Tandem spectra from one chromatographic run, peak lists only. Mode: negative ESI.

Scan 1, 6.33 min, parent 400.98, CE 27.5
peak_mz,Abundance
294.92,80
295.88,4
356.85,3
377.88,4
383.00,2
400.92,100

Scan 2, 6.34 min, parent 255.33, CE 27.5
peak_mz,Abundance
179.11,7
185.20,6
192.88,29
197.64,4
208.92,4
209.73,8
211.01,32
222.82,10
225.18,3
236.66,100
237.27,25
238.02,10
239.82,7
245.86,16
255.18,91

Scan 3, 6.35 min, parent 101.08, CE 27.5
peak_mz,Abundance
56.97,15
100.92,100

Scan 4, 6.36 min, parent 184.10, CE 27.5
peak_mz,Abundance
57.03,9
68.93,6
73.11,4
88.90,51
91.86,6
92.78,3
96.94,5
101.00,14
102.16,8
109.90,3
113.84,3
122.91,8
125.06,9
125.85,3
138.95,100
139.99,13
141.10,24
154.87,5
165.04,50
166.00,11

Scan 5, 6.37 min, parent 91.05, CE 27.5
peak_mz,Abundance
59.02,3
70.94,8
88.97,3
90.92,100

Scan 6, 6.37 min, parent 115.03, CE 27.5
peak_mz,Abundance
58.94,1
70.94,6
97.06,3
114.92,100

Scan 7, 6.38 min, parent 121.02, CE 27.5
peak_mz,Abundance
77.03,3
120.96,100

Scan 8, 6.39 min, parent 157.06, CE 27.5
peak_mz,Abundance
70.94,1
79.08,1
99.09,1
111.94,2
113.01,8
119.98,1
126.92,1
128.88,1
138.41,1
139.04,7
157.05,100

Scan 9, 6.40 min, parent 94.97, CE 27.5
peak_mz,Abundance
65.05,1
94.94,100

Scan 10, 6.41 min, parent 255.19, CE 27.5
peak_mz,Abundance
210.99,5
236.18,9
236.85,100
237.96,4
254.97,19

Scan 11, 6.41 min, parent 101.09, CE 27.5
peak_mz,Abundance
57.02,11
73.16,1
101.06,100

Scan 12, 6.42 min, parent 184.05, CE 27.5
peak_mz,Abundance
56.92,10
68.95,9
88.93,40
96.98,4
101.06,12
109.13,4
110.87,5
113.02,5
115.12,3
121.17,4
122.91,5
124.96,8
137.09,10
139.10,100
139.99,11
141.14,21
151.04,4
153.04,7
155.26,10
164.87,35
165.94,4
167.03,3

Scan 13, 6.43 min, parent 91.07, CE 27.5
peak_mz,Abundance
58.92,6
70.91,7
88.80,4
90.99,100

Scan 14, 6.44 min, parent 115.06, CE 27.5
peak_mz,Abundance
71.00,2
96.97,1
114.93,100

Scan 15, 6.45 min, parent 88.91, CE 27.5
peak_mz,Abundance
70.02,1
88.90,100

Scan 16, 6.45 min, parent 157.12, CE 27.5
peak_mz,Abundance
95.06,1
101.05,1
110.93,1
111.91,1
112.98,11
127.85,1
129.04,1
138.25,4
139.02,6
157.13,100

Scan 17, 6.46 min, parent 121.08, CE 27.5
peak_mz,Abundance
77.03,5
77.87,1
120.88,100

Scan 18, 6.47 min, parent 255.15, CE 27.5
peak_mz,Abundance
211.02,5
236.19,18
236.99,100
237.97,8
246.01,8
255.04,14

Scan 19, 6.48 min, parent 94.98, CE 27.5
peak_mz,Abundance
93.91,5
94.95,100

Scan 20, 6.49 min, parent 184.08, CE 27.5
peak_mz,Abundance
56.88,9
68.90,8
70.98,3
83.86,4
85.04,5
88.96,94
95.16,3
96.16,5
97.05,9
100.93,35
109.03,7
111.99,4
113.89,5
121.03,6
123.26,5
124.97,17
138.96,90
139.96,20
141.07,25
147.16,5
150.86,9
152.87,4
154.85,14
164.97,100
165.83,9
167.03,4
183.88,10

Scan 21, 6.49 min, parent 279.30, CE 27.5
peak_mz,Abundance
195.15,4
207.44,5
215.45,11
235.00,100
236.92,4
247.90,13
249.03,4
257.92,6
259.96,7
261.02,85
261.82,30
262.78,18
269.11,5
269.99,38
271.02,8
277.34,10
279.47,13

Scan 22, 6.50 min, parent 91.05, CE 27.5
peak_mz,Abundance
59.03,5
70.96,8
89.02,4
91.02,100

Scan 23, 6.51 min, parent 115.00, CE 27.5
peak_mz,Abundance
70.99,2
96.85,1
114.97,100

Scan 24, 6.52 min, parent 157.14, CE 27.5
peak_mz,Abundance
111.00,1
112.21,2
113.10,9
127.12,1
138.94,5
139.98,1
157.02,100

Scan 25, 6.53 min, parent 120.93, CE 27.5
peak_mz,Abundance
76.99,3
120.98,100

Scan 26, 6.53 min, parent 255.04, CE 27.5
peak_mz,Abundance
210.97,4
236.74,100
245.02,8
245.96,10
255.10,13

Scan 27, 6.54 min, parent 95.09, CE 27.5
peak_mz,Abundance
94.17,9
94.82,100

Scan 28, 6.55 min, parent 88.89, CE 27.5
peak_mz,Abundance
87.96,10
89.07,100

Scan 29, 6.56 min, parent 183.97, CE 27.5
peak_mz,Abundance
56.74,4
68.97,10
89.10,43
91.92,4
93.00,20
101.00,10
110.85,5
124.90,17
126.96,3
133.17,3
139.03,100
140.06,12
140.87,12
153.09,6
155.11,9
156.71,3
164.99,85
166.06,7
184.23,8

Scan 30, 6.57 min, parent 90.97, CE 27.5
peak_mz,Abundance
59.01,6
70.87,8
88.93,6
90.93,100

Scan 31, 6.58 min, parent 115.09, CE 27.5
peak_mz,Abundance
70.81,2
96.92,3
114.99,100

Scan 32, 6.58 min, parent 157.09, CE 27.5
peak_mz,Abundance
111.02,2
112.31,3
113.14,7
126.96,1
128.05,1
129.01,1
139.05,4
157.07,100

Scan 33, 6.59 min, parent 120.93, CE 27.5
peak_mz,Abundance
77.00,4
120.95,100

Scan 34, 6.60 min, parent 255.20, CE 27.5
peak_mz,Abundance
210.99,8
236.20,9
236.90,100
238.06,5
239.83,3
245.94,11
255.24,19

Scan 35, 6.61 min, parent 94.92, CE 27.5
peak_mz,Abundance
94.05,7
94.88,100

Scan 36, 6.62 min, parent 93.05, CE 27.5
peak_mz,Abundance
92.92,100

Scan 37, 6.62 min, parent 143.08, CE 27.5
peak_mz,Abundance
59.04,1
81.09,2
97.88,1
98.99,6
100.01,1
114.11,1
124.91,5
143.00,100

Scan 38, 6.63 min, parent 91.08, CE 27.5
peak_mz,Abundance
59.01,5
70.95,7
88.99,1
90.97,100

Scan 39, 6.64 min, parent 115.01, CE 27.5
peak_mz,Abundance
70.97,2
84.92,1
96.95,1
114.94,100

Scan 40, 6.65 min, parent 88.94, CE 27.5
peak_mz,Abundance
88.88,100

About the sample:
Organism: Rattus norvegicus
Instrument: Thermo Q Exactive Orbitrap
Method: negative mode, reversed phase C18-PFP
Material: brain tissue
Sample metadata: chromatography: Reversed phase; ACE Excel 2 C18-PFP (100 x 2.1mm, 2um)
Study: Cocaine administration and withdrawal
